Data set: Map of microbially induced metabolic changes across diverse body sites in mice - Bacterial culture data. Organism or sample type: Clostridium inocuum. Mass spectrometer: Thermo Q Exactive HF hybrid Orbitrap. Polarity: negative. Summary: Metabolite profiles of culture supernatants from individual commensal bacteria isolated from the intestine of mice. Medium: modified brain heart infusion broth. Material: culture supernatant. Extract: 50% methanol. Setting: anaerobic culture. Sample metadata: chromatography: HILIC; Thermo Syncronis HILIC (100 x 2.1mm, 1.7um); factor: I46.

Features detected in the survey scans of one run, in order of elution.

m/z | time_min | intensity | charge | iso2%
256.919 | 7.01 | 1.2e4 | - | -
397.014 | 7.02 | 3.3e4 | - | -
410.863 | 7.02 | 2.3e4 | - | -
532.988 | 7.02 | 1.3e4 | - | -
409.309 | 7.02 | 1.3e4 | - | -
434.100 | 7.02 | 1.1e4 | - | -
196.022 | 7.02 | 1.1e4 | - | -
423.017 | 7.03 | 9.8e4 | 1 | 8
269.111 | 7.03 | 9.4e4 | 1 | -
543.017 | 7.03 | 7.5e4 | 1 | -
491.004 | 7.03 | 6.8e4 | 1 | -
261.040 | 7.03 | 6.5e4 | 1 | 28
329.027 | 7.03 | 6.4e4 | 1 | 32
278.074 | 7.03 | 5.7e4 | 1 | -
429.152 | 7.03 | 4.8e4 | 1 | -
349.011 | 7.03 | 4.2e4 | 1 | -
497.139 | 7.03 | 4.1e4 | - | -
293.051 | 7.03 | 4.1e4 | - | -
344.217 | 7.03 | 4.0e4 | - | -
558.991 | 7.03 | 3.7e4 | - | -
416.998 | 7.03 | 3.3e4 | - | -
225.063 | 7.03 | 3.0e4 | - | -
611.004 | 7.03 | 2.9e4 | - | -
488.187 | 7.03 | 2.3e4 | 1 | -
292.985 | 7.03 | 2.3e4 | - | -
565.127 | 7.03 | 2.1e4 | - | -
626.978 | 7.03 | 2.0e4 | - | -
465.001 | 7.03 | 2.0e4 | - | -
484.985 | 7.03 | 1.9e4 | - | -
678.992 | 7.03 | 1.8e4 | - | -
309.024 | 7.03 | 1.6e4 | - | -
530.863 | 7.03 | 1.5e4 | - | -
694.965 | 7.03 | 1.5e4 | - | -
556.174 | 7.03 | 1.5e4 | - | -
277.014 | 7.03 | 1.4e4 | - | -
311.106 | 7.03 | 1.4e4 | - | -
346.061 | 7.03 | 1.3e4 | - | -
552.973 | 7.03 | 1.3e4 | - | -
303.971 | 7.03 | 1.2e4 | - | -
249.087 | 7.03 | 1.2e4 | - | -
513.113 | 7.03 | 1.2e4 | - | -
506.978 | 7.03 | 1.2e4 | - | -
386.938 | 7.03 | 1.2e4 | - | -
633.114 | 7.03 | 1.1e4 | - | -
272.066 | 7.03 | 1.1e4 | - | -
394.889 | 7.04 | 1.0e5 | - | -
84.990 | 7.04 | 8.7e4 | - | -
112.975 | 7.04 | 1.9e4 | - | -
116.050 | 7.04 | 1.8e4 | - | -
112.977 | 7.04 | 1.6e4 | - | -
206.048 | 7.04 | 1.4e4 | - | -
345.001 | 7.04 | 1.2e4 | - | -
412.988 | 7.04 | 1.2e4 | - | -
159.869 | 7.05 | 4.6e4 | - | -
376.186 | 7.05 | 2.7e4 | 1 | -
169.069 | 7.05 | 2.3e4 | - | -
150.055 | 7.05 | 2.1e4 | - | -
328.902 | 7.05 | 1.3e4 | - | -
478.850 | 7.05 | 1.1e4 | - | -
113.007 | 7.06 | 1.0e5 | - | -
471.280 | 7.07 | 1.8e4 | - | -
112.993 | 7.07 | 1.7e4 | - | -
342.875 | 7.08 | 2.3e4 | - | -
343.115 | 7.08 | 2.1e4 | - | -
112.977 | 7.08 | 1.6e4 | - | -
569.255 | 7.08 | 1.5e4 | - | -
466.077 | 7.10 | 6.6e4 | - | -
420.072 | 7.10 | 3.8e4 | - | -
646.255 | 7.10 | 1.7e4 | - | -
112.995 | 7.10 | 1.6e4 | - | -
623.953 | 7.10 | 1.5e4 | - | -
487.979 | 7.11 | 5.9e4 | 1 | -
367.978 | 7.11 | 5.8e4 | 1 | -
435.965 | 7.11 | 4.2e4 | - | -
356.138 | 7.11 | 2.8e4 | - | -
555.966 | 7.11 | 2.4e4 | - | -
318.148 | 7.11 | 1.8e4 | - | -
497.934 | 7.11 | 1.7e4 | - | -
273.988 | 7.11 | 1.5e4 | - | -
293.973 | 7.12 | 9.8e4 | - | -
401.196 | 7.12 | 7.4e4 | 1 | -
206.001 | 7.12 | 4.1e4 | - | -
361.960 | 7.12 | 4.0e4 | 1 | -
387.062 | 7.12 | 3.6e4 | - | -
260.056 | 7.12 | 2.5e4 | - | -
455.049 | 7.12 | 2.2e4 | - | -
100.040 | 7.12 | 1.7e4 | - | -
112.993 | 7.12 | 1.6e4 | - | -
112.977 | 7.12 | 1.6e4 | - | -
288.122 | 7.12 | 1.6e4 | - | -
217.029 | 7.12 | 1.4e4 | - | -
341.975 | 7.12 | 1.3e4 | - | -
409.963 | 7.12 | 1.3e4 | - | -
523.037 | 7.12 | 1.3e4 | - | -
188.035 | 7.12 | 1.2e4 | - | -
429.216 | 7.12 | 1.2e4 | - | -
299.113 | 7.13 | 5.8e4 | 1 | 21
299.991 | 7.13 | 3.5e4 | - | -
397.018 | 7.13 | 2.8e4 | - | -
429.947 | 7.13 | 2.6e4 | - | -
